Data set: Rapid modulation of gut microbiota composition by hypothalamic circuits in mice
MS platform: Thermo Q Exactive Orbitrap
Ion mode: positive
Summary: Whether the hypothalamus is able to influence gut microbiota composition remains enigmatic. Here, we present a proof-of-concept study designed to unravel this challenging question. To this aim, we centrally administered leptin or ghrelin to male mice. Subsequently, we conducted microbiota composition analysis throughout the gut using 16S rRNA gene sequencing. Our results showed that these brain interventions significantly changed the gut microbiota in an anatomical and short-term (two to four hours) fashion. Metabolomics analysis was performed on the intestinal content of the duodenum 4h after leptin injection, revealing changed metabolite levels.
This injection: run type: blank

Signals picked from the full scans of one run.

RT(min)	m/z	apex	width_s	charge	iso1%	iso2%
0.16	83.0571	2.9e5	30	-	-	-
0.16	83.0800	1.3e5	20	-	-	-
0.27	83.0582	3.8e5	20	-	-	-
0.32	354.2788	1.9e4	17	-	-	-
0.32	227.1387	1.7e4	39	-	-	-
0.38	95.0571	6.2e4	218	-	-	-
0.38	96.0574	5.8e4	35	-	-	-
0.38	177.0434	4.0e4	46	-	-	-
0.38	168.1130	1.6e4	26	-	-	-
0.38	157.1336	1.6e4	33	-	-	-
0.38	292.2268	1.6e4	33	-	-	-
0.38	227.9562	1.5e4	33	-	-	-
0.49	76.0394	3.3e5	52	-	-	-
0.49	62.0603	1.7e5	55	-	-	-
0.49	83.0800	1.3e5	10	-	-	-
0.49	82.0526	6.8e4	23	-	-	-
0.49	110.0599	3.7e4	26	-	-	-
0.49	215.1252	2.9e4	36	-	-	-
0.49	257.1787	1.9e4	39	-	-	-
0.49	233.0785	1.4e4	26	-	-	-
0.54	179.0405	3.5e4	39	-	-	-
0.54	384.3465	1.9e4	19	-	-	-
0.54	195.1129	1.5e4	19	-	-	-
0.65	81.0423	1.1e5	23	-	-	-
0.65	146.0963	1.8e4	19	-	-	-
0.65	103.0866	1.6e4	29	-	-	-
0.70	83.0807	1.8e5	45	-	-	-
0.70	123.0916	1.9e4	23	-	-	-
0.70	438.3204	1.4e4	26	-	-	-
0.81	66.0340	1.7e5	29	-	-	-
0.81	82.0527	7.5e4	59	-	-	-
0.81	96.0574	5.9e4	49	-	-	-
0.81	137.0508	1.9e4	59	-	-	-
0.86	60.0811	2.8e5	49	-	-	-
0.92	67.0418	2.8e5	59	-	-	-
0.92	267.1716	2.3e5	16	1	21	-
0.92	354.3364	2.2e5	16	1	30	-
0.92	152.0706	1.9e5	23	-	-	-
0.92	294.2271	1.0e5	49	-	-	-
0.92	336.3105	9.7e4	20	-	-	-
0.92	95.0852	9.4e4	20	-	-	-
0.92	350.3262	8.2e4	26	-	-	-
0.92	420.3315	4.9e4	46	-	-	-
0.92	140.1070	2.3e4	39	-	-	-
0.97	200.1645	2.2e5	16	-	-	-
0.97	222.1338	9.5e4	29	-	-	-
0.97	83.0733	4.1e4	20	-	-	-
0.97	300.2892	3.1e4	182	-	-	-
0.97	146.1368	2.3e4	42	-	-	-
0.97	208.1331	2.2e4	39	-	-	-
1.02	132.0768	3.9e5	13	-	-	-
1.02	61.0399	3.8e5	36	-	-	-
1.02	476.3063	3.7e5	13	1	25	-
1.02	114.0913	2.9e5	29	-	-	-
1.02	520.3324	2.2e5	13	-	-	-
1.02	110.0200	2.0e5	10	-	-	-
1.02	223.9882	1.9e5	13	-	-	-
1.02	85.0841	1.8e5	68	-	-	-
1.02	165.1121	1.5e5	20	-	-	-
1.02	182.1386	1.5e5	20	-	-	-
1.02	283.1746	1.5e5	16	-	-	-
1.02	144.0655	1.3e5	29	-	-	-
1.02	213.9828	1.3e5	16	-	-	-
1.02	101.0710	1.3e5	13	-	-	-
1.02	226.1647	1.2e5	16	-	-	-
1.02	564.3588	1.2e5	13	-	-	-
1.02	180.1018	9.9e4	13	-	-	-
1.02	270.1906	9.5e4	29	-	-	-
1.02	201.1233	9.1e4	16	-	-	-
1.02	147.0763	8.8e4	16	-	-	-
1.02	102.0549	8.7e4	65	-	-	-
1.02	148.0604	8.4e4	26	-	-	-
1.02	171.0764	8.1e4	13	-	-	-
1.02	81.9879	7.9e4	16	-	-	-
1.02	172.1332	7.0e4	13	-	-	-
1.02	145.1084	6.8e4	13	-	-	-
1.02	187.1076	6.8e4	13	-	-	-
1.02	409.3134	6.4e4	23	-	-	-
1.02	181.0718	6.3e4	23	-	-	-
1.02	189.1233	6.2e4	20	-	-	-
1.02	148.0968	6.1e4	20	-	-	-
1.02	254.1594	5.5e4	13	-	-	-
1.02	215.1390	5.4e4	16	-	-	-
1.02	203.1391	5.2e4	16	-	-	-
1.02	227.1752	5.0e4	23	-	-	-
1.02	186.1487	4.8e4	20	-	-	-
1.02	161.0920	4.3e4	26	-	-	-
1.02	608.3844	4.1e4	26	-	-	-
1.02	216.1957	3.9e4	42	-	-	-
1.02	75.0571	3.9e4	20	-	-	-
1.02	283.1035	3.7e4	42	-	-	-
1.02	180.1382	3.0e4	46	-	-	-
1.02	144.1382	2.8e4	88	-	-	-
1.02	202.1802	2.4e4	29	-	-	-
1.08	148.9934	2.8e5	13	-	-	-
1.13	136.1120	3.4e5	20	-	-	-
1.13	212.0951	1.1e5	26	-	-	-
1.13	202.1298	2.9e4	298	-	-	-
1.13	162.0761	2.5e4	20	-	-	-
1.13	179.1177	2.4e4	49	-	-	-
1.19	130.0611	3.2e5	16	-	-	-
1.19	192.1746	4.6e4	13	-	-	-
1.19	282.1003	3.7e4	55	-	-	-
1.19	185.1033	2.3e4	36	-	-	-
1.19	183.0916	1.6e4	23	-	-	-
1.24	62.0603	3.4e5	20	-	-	-
1.24	98.0560	1.5e5	16	-	-	-
1.24	162.0661	9.0e4	16	-	-	-
1.24	108.0808	8.2e4	23	-	-	-
1.24	98.0713	7.0e4	23	-	-	-
1.24	150.0913	6.7e4	16	-	-	-
1.24	150.1277	5.2e4	26	-	-	-
1.24	112.0870	4.9e4	26	-	-	-
1.24	94.0651	4.8e4	16	-	-	-
1.24	168.0688	4.5e4	166	-	-	-
1.24	170.0963	4.4e4	16	-	-	-
1.24	110.0600	4.3e4	75	-	-	-
1.24	170.1175	4.1e4	49	-	-	-
1.24	178.1589	3.9e4	20	-	-	-
1.24	164.1433	3.9e4	26	-	-	-
1.24	85.0397	3.6e4	26	-	-	-
1.24	206.1903	3.5e4	20	-	-	-
1.24	283.2821	1.9e4	78	-	-	-
1.30	76.0393	3.5e5	13	-	-	-
1.30	158.0964	2.2e5	20	-	-	-
1.30	146.0964	1.8e5	13	-	-	-
1.30	227.1249	1.3e5	29	-	-	-
1.30	230.1748	9.1e4	16	-	-	-
1.30	144.0807	8.7e4	29	-	-	-
1.30	137.1011	7.9e4	16	-	-	-
1.30	168.0654	4.5e4	23	-	-	-
1.30	114.0700	3.9e4	56	-	-	-
1.30	240.1439	3.7e4	81	-	-	-
1.30	111.0441	3.0e4	29	-	-	-
1.30	106.0685	2.7e4	16	-	-	-
1.30	71.0128	2.5e4	140	-	-	-
1.30	384.3469	2.2e4	39	-	-	-
1.30	150.0662	1.8e4	33	-	-	-
1.35	152.1069	8.2e4	33	-	-	-
1.35	198.1488	2.9e4	49	-	-	-
1.35	184.1332	2.1e4	20	-	-	-
1.35	326.3050	1.9e4	33	-	-	-
1.35	372.2892	1.4e4	20	-	-	-
1.41	196.1261	2.0e5	13	-	-	-
1.41	233.0784	9.4e4	26	-	-	-
1.41	126.1277	3.5e4	72	-	-	-
1.41	380.3366	1.6e4	13	-	-	-
1.41	101.1074	1.3e4	20	-	-	-
1.46	130.0499	1.6e5	153	-	-	-
1.46	251.1852	1.5e5	13	-	-	-
1.46	189.0523	1.4e5	13	-	-	-
1.46	261.1305	7.8e4	16	-	-	-
1.46	95.0644	1.8e4	46	-	-	-
1.46	79.0303	1.5e4	33	-	-	-
1.52	98.0600	3.5e5	98	-	-	-
1.52	283.1745	2.1e5	16	-	-	-
1.52	305.1565	8.2e4	13	-	-	-
1.52	138.0549	3.2e4	20	-	-	-
1.52	92.0592	1.7e4	30	-	-	-
1.57	66.0340	1.6e5	49	-	-	-
1.57	89.0708	9.8e4	13	-	-	-
1.57	206.1386	7.2e4	20	-	-	-
1.57	327.2011	5.1e4	36	-	-	-
1.57	157.1699	3.0e4	143	-	-	-
1.57	200.1029	2.4e4	52	-	-	-
1.57	715.0618	2.4e4	55	-	-	-
1.57	225.1233	2.4e4	23	-	-	-
1.57	400.3205	2.2e4	127	-	-	-
1.57	61.0844	2.1e4	143	-	-	-
1.57	170.0811	2.0e4	62	-	-	-
1.57	112.0393	1.8e4	36	-	-	-
1.57	184.1080	1.7e4	75	-	-	-
1.57	178.0610	1.5e4	33	-	-	-
1.62	76.0393	3.2e5	16	-	-	-
1.62	177.0434	5.3e4	52	-	-	-
1.62	179.0404	4.4e4	91	-	-	-
1.62	83.0731	4.4e4	36	-	-	-
1.62	91.0520	2.6e4	276	-	-	-
1.62	713.0656	2.6e4	114	-	-	-
1.62	338.0498	2.4e4	62	-	-	-
1.62	159.1127	2.1e4	42	-	-	-
1.62	190.1073	1.9e4	39	-	-	-
1.62	135.0915	1.8e4	59	-	-	-
1.62	134.1064	1.7e4	52	-	-	-
1.62	192.1018	1.7e4	59	-	-	-
1.62	146.1538	1.7e4	42	-	-	-
1.62	348.3100	1.6e4	20	-	-	-
1.68	432.2800	2.7e5	72	1	19	-
1.68	81.0252	5.2e4	159	-	-	-
1.68	181.9988	4.3e4	120	-	-	-
1.68	158.0811	2.8e4	78	-	-	-
1.68	185.0920	2.5e4	221	-	-	-
1.68	711.0685	2.3e4	88	-	-	-
1.68	336.0526	2.1e4	36	-	-	-
1.68	167.0927	1.8e4	56	-	-	-
1.68	196.0969	1.6e4	23	-	-	-
1.68	114.0337	1.4e4	49	-	-	-
1.68	283.1033	1.4e4	42	-	-	-
1.73	121.0396	1.7e5	23	-	-	-
1.73	477.3095	5.0e4	29	-	-	-
